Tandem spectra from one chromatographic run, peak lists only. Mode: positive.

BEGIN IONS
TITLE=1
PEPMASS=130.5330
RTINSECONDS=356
113.967 100
88.012 93
115.962 74
126.970 50
END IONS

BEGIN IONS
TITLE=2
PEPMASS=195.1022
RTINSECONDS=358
195.104 100
177.094 93
163.074 60
154.966 21
89.040 15
177.167 15
152.934 14
178.099 14
172.132 13
END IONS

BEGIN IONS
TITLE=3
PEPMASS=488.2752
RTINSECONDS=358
177.086 100
359.198 30
283.155 29
95.013 26
223.140 26
457.793 26
235.115 25
178.007 25
449.902 23
253.153 22
227.871 22
385.119 21
359.164 21
177.127 20
462.103 20
285.170 19
429.198 19
149.092 18
END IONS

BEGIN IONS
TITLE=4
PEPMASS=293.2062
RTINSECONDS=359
293.207 100
291.188 19
277.211 19
221.119 17
234.190 16
245.968 16
115.956 15
161.099 14
237.111 14
121.105 14
179.147 12
277.179 12
148.072 12
271.848 12
229.154 11
250.972 11
161.076 10
222.117 9
END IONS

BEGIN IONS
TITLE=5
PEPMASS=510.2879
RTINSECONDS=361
177.088 100
207.099 82
283.150 43
253.140 19
359.205 16
237.107 14
284.155 12
223.124 8
178.087 6
239.120 5
225.220 4
329.204 4
327.190 4
385.279 4
126.048 4
277.173 4
247.830 4
314.164 4
END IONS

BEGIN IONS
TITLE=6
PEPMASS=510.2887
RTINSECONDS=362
283.151 100
207.099 81
177.087 69
359.201 56
208.100 24
284.156 14
253.144 13
283.114 11
377.217 10
360.204 9
178.086 8
237.102 8
163.075 7
239.135 7
329.189 6
361.214 6
313.161 6
223.136 6
END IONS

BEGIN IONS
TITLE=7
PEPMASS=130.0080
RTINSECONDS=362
130.009 100
119.011 41
88.951 24
111.967 23
118.973 9
END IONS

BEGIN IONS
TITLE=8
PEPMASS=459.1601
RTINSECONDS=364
418.135 100
377.112 50
395.113 44
396.125 27
295.133 23
397.118 20
244.941 19
249.946 15
321.246 15
419.140 14
335.307 14
307.203 13
323.224 13
379.151 12
457.273 12
237.934 12
436.148 12
413.130 12
END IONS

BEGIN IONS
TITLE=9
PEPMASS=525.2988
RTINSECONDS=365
177.086 100
283.153 65
207.100 52
253.141 45
359.209 38
124.079 17
286.050 17
513.291 15
181.161 14
360.233 14
481.160 14
387.913 14
441.302 13
214.043 13
476.746 13
184.072 13
178.090 13
214.923 13
END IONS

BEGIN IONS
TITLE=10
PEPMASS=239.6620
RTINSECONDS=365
198.964 100
97.106 93
204.119 93
135.118 90
198.924 88
200.100 84
221.194 73
199.188 63
132.940 62
176.952 57
175.084 19
END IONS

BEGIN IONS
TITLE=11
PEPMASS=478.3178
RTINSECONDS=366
478.321 100
434.249 14
405.214 10
435.253 8
142.953 7
333.180 6
405.344 6
476.301 5
174.972 5
244.966 5
364.922 5
469.968 5
438.135 5
267.227 5
301.980 5
444.065 5
141.964 5
252.861 5
END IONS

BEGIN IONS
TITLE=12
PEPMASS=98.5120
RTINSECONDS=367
77.998 100
87.004 55
78.999 45
END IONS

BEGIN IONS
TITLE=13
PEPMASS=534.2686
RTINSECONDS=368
534.264 100
366.081 29
187.022 15
367.079 12
180.067 9
91.055 7
330.656 6
324.866 5
171.016 5
447.066 5
387.271 4
113.025 4
233.027 4
179.961 4
269.225 4
261.005 4
491.225 4
494.040 4
END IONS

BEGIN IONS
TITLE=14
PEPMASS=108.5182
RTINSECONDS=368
87.008 100
99.946 45
END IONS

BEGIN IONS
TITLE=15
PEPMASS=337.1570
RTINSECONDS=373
314.142 100
291.126 58
255.103 42
315.148 31
273.117 27
271.102 25
296.142 15
316.147 13
309.136 11
292.127 11
337.161 10
283.143 9
253.090 8
335.266 8
310.140 6
314.103 5
227.084 5
251.075 5
END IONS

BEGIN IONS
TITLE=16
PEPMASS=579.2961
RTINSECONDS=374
346.181 100
235.174 96
577.383 96
393.178 86
301.147 84
377.184 79
220.182 78
495.288 77
239.005 75
254.993 71
260.170 71
224.991 69
309.081 67
521.330 62
217.157 62
297.202 60
546.060 58
410.164 56
END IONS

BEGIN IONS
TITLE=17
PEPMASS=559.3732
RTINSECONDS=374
559.366 100
217.158 78
547.487 21
225.882 21
400.285 20
317.079 20
339.183 20
435.821 20
353.224 19
417.053 19
177.113 19
277.149 19
349.115 18
190.924 18
247.156 18
367.129 18
275.143 17
307.192 17
END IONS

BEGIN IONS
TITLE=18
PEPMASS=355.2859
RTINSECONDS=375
355.287 100
331.304 42
194.157 29
160.974 26
287.142 26
95.082 23
257.146 23
331.853 23
295.214 22
298.158 21
231.079 21
332.157 21
109.065 20
228.122 20
331.214 20
98.103 19
299.251 19
331.188 19
END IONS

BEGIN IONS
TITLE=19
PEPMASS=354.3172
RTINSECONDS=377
354.322 100
242.132 46
313.189 37
331.305 34
154.106 29
245.220 28
114.986 28
151.937 25
140.070 25
177.036 24
313.284 23
317.046 23
333.195 22
155.136 21
336.265 21
145.011 21
299.261 21
199.040 20
END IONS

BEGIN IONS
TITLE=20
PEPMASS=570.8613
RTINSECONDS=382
570.862 100
199.129 89
291.235 87
159.119 83
119.955 80
173.053 76
163.147 76
246.088 75
563.335 73
549.011 72
270.100 66
568.387 64
387.300 62
526.337 61
495.237 60
133.085 57
247.204 53
376.192 53
END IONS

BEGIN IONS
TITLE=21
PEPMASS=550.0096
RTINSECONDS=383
526.985 100
527.487 99
115.961 83
269.885 54
548.225 54
159.022 46
527.999 45
538.500 45
215.008 44
517.984 43
547.400 43
133.088 43
221.152 43
520.404 43
185.079 42
441.271 42
475.912 42
201.118 41
END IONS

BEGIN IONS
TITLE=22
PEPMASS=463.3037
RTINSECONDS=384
463.302 100
102.984 8
216.988 8
207.090 8
321.022 8
407.036 7
287.157 7
87.033 6
361.886 6
454.323 6
323.227 6
407.978 6
346.780 6
395.276 6
341.232 6
264.911 6
417.177 6
172.018 5
END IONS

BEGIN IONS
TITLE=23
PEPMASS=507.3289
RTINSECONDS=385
507.329 100
382.191 6
341.735 5
233.841 4
119.014 4
424.149 4
434.245 3
228.941 3
355.963 3
445.871 3
463.178 3
226.939 3
503.305 3
208.862 3
441.883 3
454.218 3
306.167 2
327.269 2
END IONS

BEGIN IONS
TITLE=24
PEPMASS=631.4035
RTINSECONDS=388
327.194 100
328.193 28
321.233 14
363.895 13
83.086 12
526.408 12
344.244 10
125.094 10
341.241 10
320.949 10
335.224 10
557.081 10
440.819 9
533.682 9
183.153 9
364.061 9
439.526 9
447.289 8
END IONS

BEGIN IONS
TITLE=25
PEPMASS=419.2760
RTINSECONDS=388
419.273 100
178.090 17
357.234 16
184.067 15
192.962 15
364.964 14
304.085 14
275.230 12
145.066 12
256.937 12
353.832 12
102.986 11
283.250 11
149.017 11
289.286 10
308.812 10
398.238 9
359.177 9
END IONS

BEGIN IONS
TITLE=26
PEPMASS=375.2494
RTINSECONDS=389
375.252 100
373.196 50
275.025 28
157.922 27
118.086 26
137.022 25
273.751 23
119.053 22
373.251 22
355.050 22
214.963 21
329.166 21
214.946 21
215.159 20
239.108 19
301.221 19
238.952 19
319.966 19
END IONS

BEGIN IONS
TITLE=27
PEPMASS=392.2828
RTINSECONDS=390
347.224 100
371.192 36
206.125 26
348.223 22
221.000 18
193.042 17
197.027 17
359.225 17
303.162 17
360.651 17
184.081 17
373.182 17
347.180 16
289.186 16
247.092 16
367.267 14
99.115 14
344.143 14
END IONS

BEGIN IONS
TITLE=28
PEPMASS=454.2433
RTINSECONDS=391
454.242 100
286.053 61
268.042 24
269.046 15
212.017 10
287.064 9
187.017 8
286.089 5
432.226 4
287.995 4
430.201 4
214.035 4
240.050 4
223.023 3
133.103 3
312.081 3
266.056 3
323.219 3
END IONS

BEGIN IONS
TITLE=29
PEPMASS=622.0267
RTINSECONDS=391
622.029 100
540.006 15
321.237 14
225.930 6
619.434 5
332.935 5
100.998 5
364.702 4
413.979 4
287.947 4
351.962 4
296.997 4
375.955 4
288.942 4
351.002 4
369.206 4
541.013 4
373.224 4
END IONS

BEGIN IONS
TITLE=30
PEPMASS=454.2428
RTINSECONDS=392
454.242 100
286.054 86
268.046 75
212.022 22
187.029 19
287.053 12
389.202 12
255.907 11
413.260 11
270.066 10
165.050 10
257.982 10
290.157 10
172.918 9
104.073 9
238.017 9
159.969 8
256.002 8
END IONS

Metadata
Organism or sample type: Homo sapiens
Mass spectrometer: maXis
Study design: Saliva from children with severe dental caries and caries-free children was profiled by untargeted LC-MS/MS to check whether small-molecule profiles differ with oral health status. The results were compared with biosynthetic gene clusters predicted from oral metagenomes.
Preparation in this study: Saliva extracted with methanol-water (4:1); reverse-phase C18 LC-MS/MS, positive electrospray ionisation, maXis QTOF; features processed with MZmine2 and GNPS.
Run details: dentition stage: Mixed; clinical group: severe dental caries; extract: methanol-water (4:1); material: saliva; method: C18 reverse phase, ESI positive, maXis
Title: Children Saliva
Repository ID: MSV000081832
